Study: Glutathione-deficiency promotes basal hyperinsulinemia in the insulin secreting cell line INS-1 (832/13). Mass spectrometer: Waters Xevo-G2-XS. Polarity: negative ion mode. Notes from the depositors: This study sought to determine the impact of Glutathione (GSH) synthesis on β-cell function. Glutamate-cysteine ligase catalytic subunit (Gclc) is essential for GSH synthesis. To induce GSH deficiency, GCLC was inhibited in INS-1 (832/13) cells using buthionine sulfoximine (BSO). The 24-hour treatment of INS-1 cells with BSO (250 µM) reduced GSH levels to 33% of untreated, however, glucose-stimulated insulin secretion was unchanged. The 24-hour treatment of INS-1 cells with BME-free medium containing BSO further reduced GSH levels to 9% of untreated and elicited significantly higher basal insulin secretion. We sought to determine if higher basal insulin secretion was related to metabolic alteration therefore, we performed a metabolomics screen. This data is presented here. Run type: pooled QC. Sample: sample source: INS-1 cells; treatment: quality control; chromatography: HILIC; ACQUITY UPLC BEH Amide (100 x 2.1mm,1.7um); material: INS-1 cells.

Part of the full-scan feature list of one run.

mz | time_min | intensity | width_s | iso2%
268.092 | 4.75 | 3.8e4 | 5 | -
277.073 | 4.75 | 3.5e4 | 6 | -
225.052 | 4.75 | 1.4e4 | 3 | -
276.079 | 4.75 | 7.9e3 | 3 | -
247.061 | 4.75 | 5.5e3 | 7 | -
225.055 | 4.75 | 1.6e4 | 3 | -
313.120 | 4.75 | 1.4e4 | 3 | -
367.456 | 4.76 | 4.5e4 | 3 | -
401.075 | 4.76 | 2.1e4 | 2 | 7
164.071 | 4.76 | 1.5e4 | 6 | -
206.081 | 4.76 | 8.7e4 | 2 | -
215.033 | 4.76 | 6.4e4 | 3 | -
217.028 | 4.76 | 1.6e4 | 3 | -
186.092 | 4.76 | 1.3e4 | 2 | -
144.081 | 4.76 | 1.1e4 | 3 | -
368.465 | 4.76 | 9.2e3 | 3 | -
545.152 | 4.76 | 7.7e3 | 3 | -
229.144 | 4.76 | 6.9e3 | 3 | -
529.176 | 4.76 | 5.5e3 | 2 | -
236.092 | 4.76 | 5.3e3 | 4 | -
282.134 | 4.77 | 9.0e4 | 2 | 2
276.076 | 4.77 | 7.5e3 | 2 | -
347.066 | 4.77 | 1.9e4 | 3 | -
331.091 | 4.78 | 2.7e4 | 4 | -
477.148 | 4.78 | 2.3e4 | 3 | 6
493.121 | 4.78 | 1.3e4 | 2 | -
357.105 | 4.78 | 6.4e3 | 2 | -
291.006 | 4.78 | 6.3e3 | 4 | -
306.087 | 4.78 | 2.0e4 | 7 | -
454.132 | 4.78 | 9.0e3 | 3 | -
470.109 | 4.79 | 5.8e3 | 3 | -
372.121 | 4.79 | 1.0e4 | 5 | -
365.133 | 4.79 | 7.4e3 | 3 | -
401.075 | 4.80 | 1.8e4 | 2 | -
279.365 | 4.80 | 1.2e4 | 3 | -
408.089 | 4.80 | 1.1e4 | 2 | 18
613.057 | 4.80 | 7.1e3 | 3 | 21
128.296 | 4.81 | 8.5e4 | 3 | -
128.785 | 4.81 | 4.0e4 | 2 | -
133.051 | 4.81 | 1.2e4 | 3 | -
430.083 | 4.81 | 1.1e4 | 3 | -
210.037 | 4.81 | 1.1e4 | 4 | -
446.057 | 4.81 | 9.0e3 | 3 | 10
275.032 | 4.81 | 7.2e3 | 5 | -
462.029 | 4.81 | 6.1e3 | 3 | 17
146.045 | 4.82 | 1.5e4 | 2 | -
297.070 | 4.83 | 2.4e4 | 2 | -
248.973 | 4.83 | 8.1e3 | 10 | -
214.071 | 4.83 | 1.4e4 | 10 | -
491.169 | 4.84 | 6.4e3 | 4 | -
114.055 | 4.84 | 2.5e4 | 2 | -
443.162 | 4.84 | 1.3e4 | 1 | -
134.046 | 4.84 | 1.0e4 | 3 | -
141.016 | 4.84 | 8.5e3 | 3 | -
353.131 | 4.84 | 7.9e3 | 2 | -
464.169 | 4.84 | 7.2e3 | 5 | -
217.004 | 4.84 | 6.3e3 | 5 | -
404.090 | 4.85 | 7.0e4 | 2 | -
130.086 | 4.85 | 2.5e4 | 2 | -
292.140 | 4.85 | 8.0e3 | 1 | -
202.108 | 4.85 | 6.7e3 | 2 | -
462.187 | 4.85 | 6.2e3 | 1 | -
384.086 | 4.85 | 1.0e4 | 1 | -
573.226 | 4.85 | 8.0e3 | 2 | 18
644.266 | 4.85 | 7.4e3 | 1 | -
671.266 | 4.85 | 6.8e3 | 2 | 19
600.226 | 4.85 | 5.7e3 | 2 | -
735.259 | 4.86 | 2.3e4 | 6 | 32
1033.310 | 4.86 | 1.9e4 | 2 | -
1049.287 | 4.86 | 1.3e4 | 2 | 35
513.374 | 4.86 | 1.1e4 | 4 | -
767.208 | 4.86 | 7.2e3 | 1 | 46
490.187 | 4.86 | 6.5e3 | 2 | -
1035.307 | 4.86 | 5.7e3 | 2 | -
526.218 | 4.86 | 5.4e3 | 2 | -
335.068 | 4.86 | 2.7e4 | 2 | 13
603.234 | 4.86 | 1.6e4 | 2 | 10
541.209 | 4.86 | 1.3e4 | 2 | -
305.080 | 4.86 | 1.1e4 | 2 | -
527.159 | 4.86 | 7.8e3 | 2 | -
565.226 | 4.86 | 7.1e3 | 2 | 24
560.209 | 4.86 | 6.0e3 | 2 | -
321.053 | 4.86 | 5.9e3 | 2 | -
789.202 | 4.87 | 8.5e3 | 3 | -
588.204 | 4.87 | 6.6e3 | 2 | -
773.228 | 4.87 | 2.6e4 | 6 | 23
475.411 | 4.88 | 4.2e4 | 4 | -
475.590 | 4.88 | 1.3e4 | 3 | -
475.693 | 4.88 | 5.8e3 | 2 | -
242.627 | 4.89 | 3.7e4 | 3 | -
244.759 | 4.89 | 1.7e4 | 3 | -
244.621 | 4.89 | 1.2e4 | 2 | -
243.697 | 4.89 | 8.2e3 | 2 | -
177.032 | 4.89 | 6.4e3 | 3 | -
751.238 | 4.89 | 6.2e3 | 5 | 22
240.863 | 4.90 | 9.3e4 | 4 | -
207.082 | 4.90 | 5.0e4 | 4 | 6
235.077 | 4.90 | 4.0e4 | 3 | -
193.063 | 4.90 | 4.0e4 | 4 | 5
246.402 | 4.90 | 1.1e4 | 3 | -
106.980 | 4.90 | 7.5e3 | 5 | -
177.035 | 4.90 | 5.8e3 | 5 | -
79.956 | 4.92 | 3.6e4 | 5 | -
181.995 | 4.92 | 3.4e4 | 2 | 8
564.222 | 4.94 | 1.5e4 | 2 | -
603.233 | 4.94 | 8.6e3 | 2 | -
1034.317 | 4.94 | 7.2e3 | 3 | -
199.969 | 4.94 | 5.9e3 | 2 | -
128.034 | 4.94 | 2.2e4 | 3 | -
180.066 | 4.94 | 7.6e3 | 3 | -
587.258 | 4.94 | 6.4e3 | 2 | -
212.223 | 4.95 | 1.0e4 | 3 | -
498.787 | 4.96 | 4.5e4 | 2 | -
292.140 | 4.96 | 2.4e4 | 2 | -
295.052 | 4.96 | 1.8e4 | 2 | -
501.170 | 4.96 | 1.4e4 | 2 | -
573.225 | 4.96 | 9.8e3 | 2 | -
172.097 | 4.96 | 9.5e3 | 2 | -
644.263 | 4.96 | 9.2e3 | 2 | -
1099.340 | 4.96 | 8.6e3 | 1 | 27
519.154 | 4.96 | 7.3e3 | 2 | -
600.227 | 4.96 | 7.3e3 | 1 | -
490.183 | 4.96 | 7.2e3 | 2 | -
671.263 | 4.96 | 6.9e3 | 2 | -
202.107 | 4.96 | 5.5e3 | 3 | -
579.176 | 4.96 | 7.8e4 | 2 | -
259.073 | 4.96 | 5.3e4 | 2 | -
337.046 | 4.96 | 2.8e4 | 2 | -
839.256 | 4.96 | 2.5e4 | 2 | -
812.299 | 4.96 | 2.2e4 | 1 | -
130.086 | 4.96 | 2.1e4 | 3 | -
333.075 | 4.96 | 1.9e4 | 1 | -
462.187 | 4.96 | 1.3e4 | 1 | -
384.088 | 4.96 | 8.7e3 | 2 | -
921.260 | 4.96 | 8.6e3 | 1 | -
372.145 | 4.96 | 8.2e3 | 1 | -
201.024 | 4.96 | 7.7e3 | 5 | -
620.154 | 4.96 | 6.9e3 | 1 | -
297.045 | 4.96 | 6.3e3 | 2 | -
661.181 | 4.97 | 6.1e4 | 1 | 12
743.183 | 4.97 | 3.4e4 | 2 | -
374.143 | 4.97 | 2.0e4 | 2 | -
134.046 | 4.97 | 1.8e4 | 2 | -
376.152 | 4.97 | 1.6e4 | 1 | -
341.076 | 4.97 | 1.1e4 | 2 | -
505.080 | 4.97 | 9.2e3 | 2 | -
423.077 | 4.97 | 8.7e3 | 2 | -
257.057 | 4.97 | 6.1e3 | 3 | -
116.070 | 4.97 | 5.2e3 | 3 | -
319.419 | 4.97 | 3.6e4 | 2 | -
587.082 | 4.97 | 8.0e3 | 2 | -
198.073 | 4.97 | 6.6e3 | 2 | -
917.083 | 4.98 | 1.7e4 | 2 | -
835.077 | 4.98 | 1.6e4 | 2 | -
753.075 | 4.98 | 1.2e4 | 2 | -
362.981 | 4.98 | 1.1e4 | 3 | -
280.979 | 4.98 | 8.7e3 | 4 | -
444.986 | 4.98 | 8.4e3 | 11 | -
1081.084 | 4.98 | 1.7e4 | 3 | -
999.084 | 4.98 | 1.6e4 | 2 | -
263.013 | 4.98 | 9.7e3 | 4 | -
495.001 | 4.98 | 9.0e3 | 5 | -
912.955 | 4.98 | 8.4e3 | 3 | -
1144.954 | 4.98 | 8.3e3 | 3 | -
1062.945 | 4.98 | 8.2e3 | 2 | -
413.001 | 4.98 | 7.7e3 | 4 | -
478.973 | 4.98 | 6.5e3 | 6 | -
396.971 | 4.98 | 6.3e3 | 5 | -
331.001 | 4.98 | 6.0e3 | 3 | -
246.981 | 4.98 | 5.5e3 | 11 | -
980.945 | 4.98 | 5.2e3 | 3 | -
811.115 | 4.99 | 9.0e4 | 3 | 8
560.978 | 4.99 | 2.8e4 | 5 | -
710.969 | 4.99 | 2.6e4 | 4 | -
1158.969 | 4.99 | 2.2e4 | 3 | 19
1008.975 | 4.99 | 2.2e4 | 4 | -
1076.963 | 4.99 | 2.2e4 | 3 | -
628.966 | 4.99 | 1.5e4 | 4 | -
994.957 | 4.99 | 1.4e4 | 3 | -
1163.091 | 4.99 | 1.3e4 | 3 | -
926.969 | 4.99 | 1.2e4 | 3 | 36
328.983 | 4.99 | 9.2e3 | 14 | -
825.975 | 4.99 | 6.5e3 | 2 | -
743.973 | 4.99 | 5.8e3 | 2 | -
141.136 | 4.99 | 9.1e4 | 6 | -
642.981 | 4.99 | 6.9e4 | 5 | -
893.119 | 4.99 | 6.6e4 | 4 | 11
792.971 | 4.99 | 3.5e4 | 4 | 8
1090.978 | 4.99 | 3.3e4 | 4 | -
1172.982 | 4.99 | 3.0e4 | 4 | 16
860.967 | 4.99 | 1.1e4 | 4 | -
1024.977 | 4.99 | 1.1e4 | 7 | -
942.976 | 4.99 | 1.0e4 | 7 | -
778.961 | 4.99 | 7.9e3 | 3 | -
1106.972 | 4.99 | 7.4e3 | 2 | -
526.987 | 4.99 | 7.3e3 | 16 | -
696.954 | 4.99 | 6.1e3 | 4 | -
914.989 | 4.99 | 6.1e3 | 3 | -
989.984 | 4.99 | 5.6e3 | 3 | -
793.973 | 4.99 | 5.6e3 | 2 | -
832.983 | 4.99 | 5.6e3 | 3 | -
907.980 | 4.99 | 5.4e3 | 3 | -
791.982 | 4.99 | 5.2e3 | 2 | -
142.020 | 5.00 | 6.0e4 | 22 | -
975.122 | 5.00 | 3.3e4 | 4 | -
575.995 | 5.00 | 9.8e3 | 15 | -
956.982 | 5.00 | 4.5e4 | 7 | 12
874.977 | 5.00 | 4.2e4 | 7 | -
1038.985 | 5.00 | 4.0e4 | 9 | -
1057.129 | 5.00 | 1.8e4 | 5 | 15
1139.131 | 5.00 | 1.3e4 | 6 | 23
972.998 | 5.00 | 1.1e4 | 3 | -
1121.989 | 5.00 | 8.3e3 | 12 | -
1106.981 | 5.00 | 7.9e3 | 2 | -
862.002 | 5.00 | 5.2e3 | 3 | -
223.170 | 5.01 | 5.2e4 | 18 | -
223.289 | 5.01 | 1.0e4 | 5 | -
388.394 | 5.02 | 1.8e4 | 5 | -
306.202 | 5.02 | 1.5e4 | 17 | -
1168.995 | 5.02 | 8.3e3 | 5 | -
455.228 | 5.03 | 4.1e4 | 9 | -
1120.988 | 5.03 | 3.4e4 | 10 | -
1136.004 | 5.03 | 2.9e4 | 16 | -
987.009 | 5.03 | 2.3e4 | 3 | -
537.436 | 5.03 | 1.2e4 | 8 | -
634.709 | 5.03 | 9.2e3 | 2 | -
537.132 | 5.03 | 8.4e3 | 9 | -
1188.978 | 5.03 | 6.9e3 | 7 | -
622.027 | 5.03 | 6.0e3 | 3 | -
971.998 | 5.03 | 3.3e4 | 18 | -
823.007 | 5.03 | 1.6e4 | 11 | -
1004.987 | 5.03 | 6.3e3 | 11 | -
1002.004 | 5.03 | 6.0e3 | 5 | -
690.991 | 5.04 | 1.0e4 | 4 | -
922.985 | 5.04 | 5.6e3 | 13 | -
608.986 | 5.05 | 7.2e3 | 19 | -
526.980 | 5.05 | 6.2e3 | 2 | -
944.010 | 5.05 | 5.4e3 | 3 | -
293.011 | 5.05 | 9.7e3 | 19 | -
1137.007 | 5.06 | 1.2e4 | 17 | -
619.272 | 5.07 | 9.1e4 | 15 | -
537.250 | 5.07 | 8.3e4 | 16 | -
1097.026 | 5.07 | 7.1e4 | 15 | -
1179.030 | 5.07 | 5.9e4 | 15 | -
754.996 | 5.07 | 5.8e4 | 2 | -
836.998 | 5.07 | 4.2e4 | 2 | -
919.002 | 5.07 | 3.6e4 | 4 | -
534.016 | 5.07 | 3.3e4 | 4 | -
1001.008 | 5.07 | 2.6e4 | 6 | -
905.008 | 5.07 | 2.5e4 | 8 | -
1083.009 | 5.07 | 2.2e4 | 8 | -
194.988 | 5.07 | 1.8e4 | 7 | -
619.475 | 5.07 | 1.6e4 | 10 | -
1165.013 | 5.07 | 1.6e4 | 15 | -
780.023 | 5.07 | 1.5e4 | 5 | -
701.502 | 5.07 | 1.2e4 | 14 | -
862.015 | 5.07 | 1.2e4 | 5 | -
972.992 | 5.07 | 1.1e4 | 3 | -
778.963 | 5.07 | 6.1e3 | 2 | -
786.034 | 5.07 | 6.1e3 | 7 | -
988.023 | 5.07 | 5.2e3 | 4 | -
1015.024 | 5.08 | 9.3e4 | 15 | 9
616.019 | 5.08 | 3.3e4 | 4 | -
698.024 | 5.08 | 2.8e4 | 6 | -
452.012 | 5.08 | 2.4e4 | 4 | -
370.011 | 5.08 | 2.1e4 | 4 | -
288.007 | 5.08 | 1.5e4 | 2 | -
865.331 | 5.08 | 1.1e4 | 14 | -
1026.029 | 5.08 | 1.0e4 | 6 | -
701.155 | 5.08 | 7.5e3 | 14 | -
206.003 | 5.08 | 7.2e3 | 4 | -
1190.029 | 5.08 | 7.2e3 | 3 | -
1070.018 | 5.08 | 6.4e3 | 6 | -
124.001 | 5.08 | 5.7e3 | 6 | -
1183.007 | 5.08 | 1.9e4 | 11 | -
944.024 | 5.08 | 1.0e4 | 9 | -
1108.022 | 5.08 | 8.1e3 | 12 | -
1102.007 | 5.08 | 5.5e3 | 9 | -
783.309 | 5.09 | 2.6e4 | 14 | -
882.049 | 5.09 | 1.5e4 | 5 | -
622.030 | 5.09 | 7.8e3 | 3 | -
511.018 | 5.09 | 6.0e3 | 18 | -
1040.987 | 5.10 | 6.9e3 | 13 | -
607.003 | 5.10 | 6.6e3 | 2 | -
469.528 | 5.11 | 8.6e4 | 15 | -
388.226 | 5.11 | 4.8e4 | 16 | -
470.437 | 5.11 | 2.8e4 | 15 | -
771.016 | 5.13 | 6.7e3 | 9 | -
786.039 | 5.13 | 6.4e3 | 3 | -
593.020 | 5.13 | 6.7e3 | 17 | -
328.986 | 5.13 | 6.6e3 | 4 | -
675.025 | 5.13 | 6.5e3 | 7 | -
622.023 | 5.14 | 7.3e3 | 6 | -
1070.022 | 5.14 | 6.0e3 | 10 | -
867.036 | 5.14 | 3.9e4 | 14 | -
935.024 | 5.14 | 7.6e3 | 10 | -
1032.050 | 5.14 | 6.8e3 | 3 | -
1068.019 | 5.15 | 8.3e4 | 17 | -
225.025 | 5.15 | 1.3e4 | 18 | -
552.462 | 5.16 | 3.0e4 | 13 | -
552.700 | 5.16 | 2.8e4 | 13 | -
552.276 | 5.16 | 1.4e4 | 13 | -
780.021 | 5.16 | 7.2e3 | 6 | -
622.030 | 5.16 | 6.7e3 | 7 | -
1152.026 | 5.16 | 6.9e3 | 16 | -
307.027 | 5.17 | 6.2e4 | 17 | -
786.029 | 5.17 | 6.5e3 | 6 | -
1150.021 | 5.17 | 8.0e4 | 16 | -
452.010 | 5.17 | 9.1e3 | 6 | -
370.009 | 5.17 | 8.1e3 | 8 | -
1102.002 | 5.17 | 5.7e3 | 7 | -
1113.047 | 5.18 | 2.6e4 | 14 | -
704.032 | 5.18 | 8.9e3 | 16 | -
950.039 | 5.18 | 7.0e3 | 12 | -
1032.047 | 5.18 | 6.1e3 | 5 | -
1194.047 | 5.19 | 7.7e4 | 14 | -
1166.023 | 5.19 | 5.3e3 | 4 | -
964.057 | 5.19 | 2.0e4 | 12 | -
1046.061 | 5.19 | 1.6e4 | 13 | -
263.096 | 5.19 | 8.6e3 | 7 | -
147.066 | 5.19 | 7.2e3 | 8 | -
472.036 | 5.20 | 1.6e4 | 15 | -
390.033 | 5.20 | 9.7e3 | 17 | -
608.994 | 5.20 | 6.5e3 | 4 | -
801.055 | 5.20 | 5.2e3 | 8 | -
797.561 | 5.21 | 8.2e4 | 12 | -
1043.381 | 5.21 | 7.2e4 | 10 | -
716.803 | 5.21 | 5.2e4 | 10 | -
1125.399 | 5.21 | 3.8e4 | 8 | -
879.588 | 5.21 | 3.5e4 | 10 | -
634.627 | 5.21 | 3.3e4 | 11 | -
634.504 | 5.21 | 2.6e4 | 12 | -
797.690 | 5.21 | 2.0e4 | 9 | -
780.031 | 5.21 | 7.8e3 | 3 | -
1043.643 | 5.21 | 6.7e3 | 8 | -
1181.040 | 5.21 | 5.8e3 | 12 | -
1151.022 | 5.21 | 2.5e4 | 16 | -
837.002 | 5.21 | 1.6e4 | 7 | -
947.346 | 5.21 | 8.6e3 | 12 | -
853.026 | 5.21 | 7.2e3 | 2 | -
757.023 | 5.21 | 5.2e3 | 15 | -
961.620 | 5.22 | 2.1e4 | 9 | -
50.010 | 5.22 | 7.6e3 | 2 | -
1196.060 | 5.22 | 6.0e3 | 4 | -
1099.031 | 5.22 | 5.9e3 | 8 | -
868.037 | 5.23 | 6.7e3 | 16 | -
944.019 | 5.23 | 7.7e3 | 5 | -
1190.025 | 5.23 | 6.1e3 | 7 | -
1183.009 | 5.24 | 1.9e4 | 4 | -
862.019 | 5.24 | 7.8e3 | 3 | -
1101.005 | 5.24 | 2.0e4 | 16 | 18
1122.989 | 5.24 | 9.7e3 | 15 | -
1086.991 | 5.24 | 8.8e3 | 18 | -
1168.992 | 5.24 | 7.6e3 | 11 | -
1004.983 | 5.24 | 5.8e3 | 9 | -
1069.019 | 5.25 | 2.7e4 | 17 | -
1019.002 | 5.25 | 1.8e4 | 17 | 17
936.998 | 5.25 | 1.4e4 | 17 | -
1040.985 | 5.25 | 7.6e3 | 5 | -
1026.017 | 5.25 | 6.8e3 | 4 | -
388.393 | 5.25 | 1.5e4 | 3 | -
854.995 | 5.25 | 1.2e4 | 18 | -
143.020 | 5.25 | 1.1e4 | 21 | -
690.990 | 5.25 | 9.1e3 | 14 | -
526.981 | 5.25 | 5.3e3 | 3 | -
59.014 | 5.26 | 2.0e4 | 21 | -
973.005 | 5.26 | 1.1e4 | 15 | -
772.993 | 5.26 | 9.3e3 | 19 | -
1121.990 | 5.26 | 6.6e3 | 5 | -
1120.003 | 5.26 | 5.2e3 | 3 | -
509.019 | 5.26 | 5.4e4 | 5 | -
591.019 | 5.26 | 3.4e4 | 4 | -
890.993 | 5.26 | 8.8e3 | 9 | -
955.993 | 5.26 | 7.0e3 | 2 | -
1160.993 | 5.26 | 6.6e3 | 3 | -
1037.989 | 5.26 | 6.6e3 | 3 | -
1106.977 | 5.26 | 5.7e3 | 4 | -
1153.993 | 5.26 | 5.5e3 | 2 | -
1090.978 | 5.27 | 5.2e4 | 3 | 11
1172.979 | 5.27 | 4.7e4 | 3 | 12
1008.973 | 5.27 | 4.2e4 | 3 | 14
832.978 | 5.27 | 1.1e4 | 3 | -
996.988 | 5.27 | 8.5e3 | 3 | -
808.995 | 5.27 | 7.9e3 | 2 | -
1078.991 | 5.27 | 7.8e3 | 2 | -
957.983 | 5.27 | 6.9e3 | 12 | -
989.984 | 5.27 | 6.7e3 | 3 | -
1071.985 | 5.27 | 6.0e3 | 3 | -
428.020 | 5.27 | 5.9e3 | 5 | -
642.981 | 5.27 | 7.5e4 | 4 | 5
874.977 | 5.27 | 3.2e4 | 4 | -
792.973 | 5.27 | 2.8e4 | 4 | 8
1158.965 | 5.27 | 2.7e4 | 3 | -
710.969 | 5.27 | 2.5e4 | 5 | -
628.965 | 5.27 | 1.4e4 | 6 | -
942.981 | 5.27 | 1.2e4 | 3 | -
1024.989 | 5.27 | 9.1e3 | 3 | -
873.984 | 5.27 | 8.8e3 | 3 | -
914.987 | 5.27 | 8.5e3 | 3 | -
907.979 | 5.27 | 8.4e3 | 3 | -
